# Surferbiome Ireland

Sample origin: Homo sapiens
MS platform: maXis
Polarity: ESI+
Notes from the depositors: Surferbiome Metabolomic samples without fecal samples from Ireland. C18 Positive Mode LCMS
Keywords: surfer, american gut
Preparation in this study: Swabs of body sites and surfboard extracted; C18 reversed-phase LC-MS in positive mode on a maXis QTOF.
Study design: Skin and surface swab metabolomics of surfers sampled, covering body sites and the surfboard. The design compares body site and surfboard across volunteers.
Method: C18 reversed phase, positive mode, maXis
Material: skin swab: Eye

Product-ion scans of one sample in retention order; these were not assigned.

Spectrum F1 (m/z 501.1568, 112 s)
++ [5-25%]	105.037, 178.947, 183.095, 186.054, 188.130, 211.033, 283.143, 284.030, 297.167, 365.147, 498.488
+++ [above 25% of base peak]	137.058, 300.114, 501.156

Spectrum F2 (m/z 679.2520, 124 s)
+ [below 5%]	127.073, 181.115, 232.154, 297.082, 315.121, 338.838, 339.109, 357.081, 376.105
++ [5-25%]	338.107, 366.139, 367.207
+++ [above 25% of base peak]	337.105, 365.136

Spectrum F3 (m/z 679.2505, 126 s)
+ [below 5%]	365.239
++ [5-25%]	104.984, 183.100, 185.079, 215.059, 299.155, 338.105, 338.202, 361.715, 366.099, 517.144
+++ [above 25% of base peak]	337.103, 365.136, 366.139

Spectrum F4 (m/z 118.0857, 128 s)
++ [5-25%]	113.971
+++ [above 25% of base peak]	118.086

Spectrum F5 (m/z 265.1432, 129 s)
+++ [above 25% of base peak]	120.080, 120.101, 130.047, 131.068, 131.086, 173.055, 175.069, 189.092, 189.131, 195.068, 221.118, 229.142, 242.086, 247.130

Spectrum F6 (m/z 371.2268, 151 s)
++ [5-25%]	181.088, 195.068, 256.090, 337.165
+++ [above 25% of base peak]	89.059, 99.040, 103.074, 133.086, 149.059, 155.118, 199.061, 221.139, 369.183, 371.224

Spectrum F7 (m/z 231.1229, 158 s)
++ [5-25%]	123.080, 149.080, 157.084, 167.104, 168.076, 170.092, 191.162, 195.097, 214.155, 221.127
+++ [above 25% of base peak]	111.079, 129.091, 213.114, 231.125

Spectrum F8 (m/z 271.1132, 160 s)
++ [5-25%]	95.048, 123.078, 155.086, 165.087, 184.105, 192.114, 193.121, 195.104, 219.103, 235.099, 247.132, 249.120, 255.125
+++ [above 25% of base peak]	271.117

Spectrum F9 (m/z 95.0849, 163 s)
++ [5-25%]	76.404
+++ [above 25% of base peak]	79.351, 81.553, 95.086

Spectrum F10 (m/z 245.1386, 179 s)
++ [5-25%]	235.162
+++ [above 25% of base peak]	125.097, 147.125, 171.097, 176.112, 189.111, 207.149, 209.115, 211.129, 226.151, 227.093, 227.131, 227.166, 245.142

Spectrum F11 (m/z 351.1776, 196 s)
++ [5-25%]	111.078, 187.105, 195.115, 265.132, 271.102, 276.162, 293.175, 316.189, 333.165, 333.204, 349.165, 349.198, 349.229
+++ [above 25% of base peak]	351.179

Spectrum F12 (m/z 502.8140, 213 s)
+++ [above 25% of base peak]	89.059, 132.106, 133.088, 155.108, 177.113, 199.131, 230.147, 233.078, 243.158, 267.155, 279.091, 293.166, 430.229, 501.235
